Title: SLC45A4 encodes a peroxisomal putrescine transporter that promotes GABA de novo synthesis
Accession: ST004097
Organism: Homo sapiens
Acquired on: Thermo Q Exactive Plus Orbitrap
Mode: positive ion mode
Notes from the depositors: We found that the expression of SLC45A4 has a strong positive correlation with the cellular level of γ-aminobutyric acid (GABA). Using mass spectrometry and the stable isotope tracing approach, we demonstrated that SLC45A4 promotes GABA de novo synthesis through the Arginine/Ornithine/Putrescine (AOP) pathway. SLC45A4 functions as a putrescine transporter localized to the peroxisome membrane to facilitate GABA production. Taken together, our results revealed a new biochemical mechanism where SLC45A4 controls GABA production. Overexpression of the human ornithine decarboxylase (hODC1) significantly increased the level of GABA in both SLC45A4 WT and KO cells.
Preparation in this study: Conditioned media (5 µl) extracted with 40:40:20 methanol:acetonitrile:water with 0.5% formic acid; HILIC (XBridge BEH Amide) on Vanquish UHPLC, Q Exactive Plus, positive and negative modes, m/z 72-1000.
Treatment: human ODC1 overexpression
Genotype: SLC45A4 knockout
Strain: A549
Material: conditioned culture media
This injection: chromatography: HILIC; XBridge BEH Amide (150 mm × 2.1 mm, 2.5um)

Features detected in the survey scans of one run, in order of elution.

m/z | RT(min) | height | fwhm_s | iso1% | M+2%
754.998 | 6.21 | 1.3e5 | 2 | - | -
608.966 | 6.21 | 1.2e5 | 12 | - | -
385.210 | 6.21 | 9.3e4 | 2 | - | -
739.905 | 6.21 | 1.9e5 | 4 | - | -
660.963 | 6.21 | 1.9e5 | 8 | - | -
492.908 | 6.21 | 1.8e5 | 6 | - | -
189.970 | 6.21 | 1.8e5 | 12 | - | -
645.434 | 6.21 | 1.7e5 | 7 | - | -
934.966 | 6.21 | 1.7e5 | 6 | - | -
599.992 | 6.21 | 1.4e5 | 9 | - | -
891.442 | 6.21 | 1.4e5 | 6 | - | -
252.980 | 6.21 | 1.4e5 | 10 | - | -
951.964 | 6.21 | 1.3e5 | 6 | - | -
715.956 | 6.21 | 1.2e5 | 1 | - | -
106.046 | 6.21 | 1.2e5 | 8 | - | -
400.306 | 6.21 | 1.0e5 | 2 | - | -
212.004 | 6.21 | 1.0e5 | 4 | - | -
408.959 | 6.21 | 9.7e4 | 3 | - | -
541.951 | 6.22 | 1.9e5 | 8 | - | -
458.970 | 6.22 | 1.6e5 | 8 | - | -
602.948 | 6.22 | 1.5e5 | 13 | - | -
266.892 | 6.22 | 1.5e5 | 6 | - | -
147.998 | 6.22 | 1.4e5 | 16 | - | -
668.893 | 6.22 | 1.1e5 | 6 | - | -
481.262 | 6.22 | 9.4e4 | 2 | - | -
301.141 | 6.22 | 1.3e5 | 8 | - | -
331.209 | 6.22 | 1.2e5 | 10 | - | -
528.479 | 6.22 | 1.1e5 | 4 | - | -
682.972 | 6.22 | 9.8e4 | 2 | - | -
697.914 | 6.23 | 1.8e5 | 9 | - | -
225.205 | 6.23 | 1.5e5 | 8 | - | -
522.950 | 6.23 | 1.5e5 | 7 | - | -
628.887 | 6.23 | 1.4e5 | 6 | - | -
361.234 | 6.23 | 1.4e5 | 9 | - | -
708.912 | 6.23 | 1.3e5 | 7 | - | -
487.189 | 6.23 | 1.1e5 | 3 | - | -
303.141 | 6.23 | 8.0e4 | 5 | - | -
411.010 | 6.24 | 1.7e5 | 15 | - | -
222.071 | 6.24 | 1.6e5 | 9 | - | -
592.939 | 6.24 | 1.5e5 | 6 | - | -
333.955 | 6.24 | 8.4e4 | 6 | - | -
289.126 | 6.24 | 1.7e5 | 22 | - | -
189.073 | 6.24 | 1.4e5 | 12 | - | -
604.954 | 6.24 | 1.4e5 | 5 | - | -
236.933 | 6.24 | 6.3e4 | 6 | - | -
438.942 | 6.25 | 1.9e5 | 6 | - | -
377.946 | 6.25 | 1.1e5 | 8 | - | -
614.954 | 6.25 | 9.7e4 | 4 | - | -
564.909 | 6.25 | 1.7e5 | 13 | - | -
156.042 | 6.25 | 1.6e5 | 3 | - | -
526.964 | 6.25 | 1.6e5 | 5 | - | -
482.906 | 6.25 | 1.5e5 | 9 | - | -
586.890 | 6.25 | 1.3e5 | 5 | - | -
437.235 | 6.25 | 1.0e5 | 7 | - | -
308.933 | 6.25 | 9.3e4 | 2 | - | -
377.178 | 6.25 | 9.2e4 | 5 | - | -
295.934 | 6.25 | 8.8e4 | 10 | - | -
300.113 | 6.25 | 8.6e4 | 4 | - | -
427.991 | 6.25 | 7.1e4 | 2 | - | -
277.089 | 6.26 | 1.7e5 | 3 | - | -
242.100 | 6.26 | 1.6e5 | 6 | - | -
532.952 | 6.26 | 1.0e5 | 4 | - | -
575.900 | 6.26 | 1.0e5 | 3 | - | -
148.023 | 6.26 | 8.2e4 | 5 | - | -
872.916 | 6.26 | 1.1e5 | 6 | - | -
790.915 | 6.26 | 8.8e4 | 5 | - | -
321.950 | 6.27 | 1.6e5 | 17 | - | -
519.968 | 6.27 | 1.1e5 | 4 | - | -
245.136 | 6.27 | 9.8e4 | 9 | - | -
177.038 | 6.27 | 9.3e4 | 5 | - | -
229.068 | 6.27 | 8.4e4 | 7 | - | -
403.953 | 6.27 | 7.4e4 | 7 | - | -
399.178 | 6.27 | 1.3e5 | 2 | - | -
438.916 | 6.27 | 1.3e5 | 9 | - | -
123.003 | 6.27 | 9.5e4 | 5 | - | -
211.960 | 6.27 | 9.0e4 | 2 | - | -
120.987 | 6.27 | 8.7e4 | 4 | - | -
104.009 | 6.27 | 8.2e4 | 5 | - | -
333.188 | 6.27 | 8.0e4 | 6 | - | -
413.266 | 6.27 | 6.8e4 | 2 | - | -
440.948 | 6.27 | 6.8e4 | 3 | - | -
487.189 | 6.27 | 6.6e4 | 2 | - | -
200.237 | 6.27 | 5.0e4 | 2 | - | -
522.924 | 6.28 | 1.9e5 | 7 | - | -
356.913 | 6.28 | 1.2e5 | 8 | - | -
285.142 | 6.28 | 8.7e4 | 10 | - | -
566.888 | 6.28 | 8.3e4 | 4 | - | -
271.115 | 6.28 | 8.2e4 | 5 | - | -
493.013 | 6.28 | 8.0e4 | 4 | - | -
501.973 | 6.28 | 7.6e4 | 5 | - | -
243.120 | 6.28 | 7.6e4 | 9 | - | -
648.892 | 6.28 | 7.4e4 | 2 | - | -
201.110 | 6.28 | 6.8e4 | 4 | - | -
318.212 | 6.28 | 6.7e4 | 3 | - | -
329.168 | 6.28 | 6.3e4 | 7 | - | -
441.297 | 6.28 | 5.5e4 | 2 | - | -
544.906 | 6.29 | 1.7e5 | 7 | - | -
504.888 | 6.29 | 1.3e5 | 5 | - | -
287.146 | 6.29 | 9.8e4 | 8 | - | -
389.230 | 6.29 | 9.3e4 | 6 | - | -
